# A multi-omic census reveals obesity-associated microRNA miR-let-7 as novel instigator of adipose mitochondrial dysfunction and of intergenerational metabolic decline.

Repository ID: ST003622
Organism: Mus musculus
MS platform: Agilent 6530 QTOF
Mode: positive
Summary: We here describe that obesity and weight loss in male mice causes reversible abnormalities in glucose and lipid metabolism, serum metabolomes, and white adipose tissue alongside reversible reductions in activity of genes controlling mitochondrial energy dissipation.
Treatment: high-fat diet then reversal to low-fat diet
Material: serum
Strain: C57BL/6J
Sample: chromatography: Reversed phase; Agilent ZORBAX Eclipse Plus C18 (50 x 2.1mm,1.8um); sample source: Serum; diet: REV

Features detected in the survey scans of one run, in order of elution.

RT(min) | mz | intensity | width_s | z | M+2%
4.58 | 904.832 | 2.9e3 | 2 | - | -
4.58 | 454.747 | 1.2e3 | 2 | - | -
4.58 | 372.227 | 1.2e3 | 3 | - | -
4.58 | 906.446 | 7.8e2 | 2 | - | -
4.58 | 916.220 | 7.1e2 | 3 | - | -
4.58 | 647.023 | 1.9e3 | 2 | - | -
4.58 | 646.731 | 1.1e3 | 3 | - | -
4.58 | 763.507 | 9.1e2 | 2 | - | -
4.58 | 98.982 | 8.5e2 | 15 | - | -
4.58 | 398.198 | 6.9e2 | 1 | - | -
4.59 | 231.124 | 1.2e3 | 2 | - | -
4.59 | 647.310 | 9.1e2 | 2 | - | -
4.59 | 142.960 | 7.9e2 | 7 | - | -
4.59 | 830.432 | 1.7e3 | 2 | - | -
4.59 | 368.171 | 1.0e3 | 1 | - | -
4.59 | 178.125 | 8.7e2 | 5 | - | -
4.60 | 346.185 | 2.9e3 | 2 | - | -
4.60 | 830.920 | 1.4e3 | 2 | - | -
4.60 | 402.270 | 1.0e3 | 2 | - | -
4.60 | 437.716 | 7.4e2 | 1 | - | -
4.60 | 943.990 | 1.7e3 | 45 | - | -
4.60 | 583.289 | 1.7e3 | 2 | - | -
4.60 | 175.033 | 1.4e3 | 2 | - | -
4.60 | 476.760 | 1.0e3 | 2 | - | -
4.60 | 223.988 | 9.1e2 | 17 | - | -
4.60 | 614.340 | 9.0e2 | 1 | - | -
4.60 | 267.045 | 8.3e2 | 3 | - | -
4.60 | 307.095 | 7.6e2 | 2 | - | -
4.60 | 194.136 | 7.6e2 | 4 | - | -
4.61 | 116.071 | 3.0e3 | 4 | - | -
4.61 | 204.124 | 2.2e3 | 2 | - | -
4.61 | 525.128 | 1.3e3 | 2 | - | -
4.61 | 242.075 | 1.3e3 | 3 | - | -
4.61 | 307.030 | 1.2e3 | 2 | - | -
4.61 | 227.113 | 9.6e2 | 2 | - | -
4.61 | 183.101 | 7.9e2 | 3 | - | -
4.61 | 358.010 | 7.2e2 | 2 | - | -
4.61 | 179.512 | 6.9e2 | 3 | - | -
4.61 | 225.111 | 3.2e3 | 2 | - | -
4.61 | 488.268 | 2.4e3 | 2 | - | -
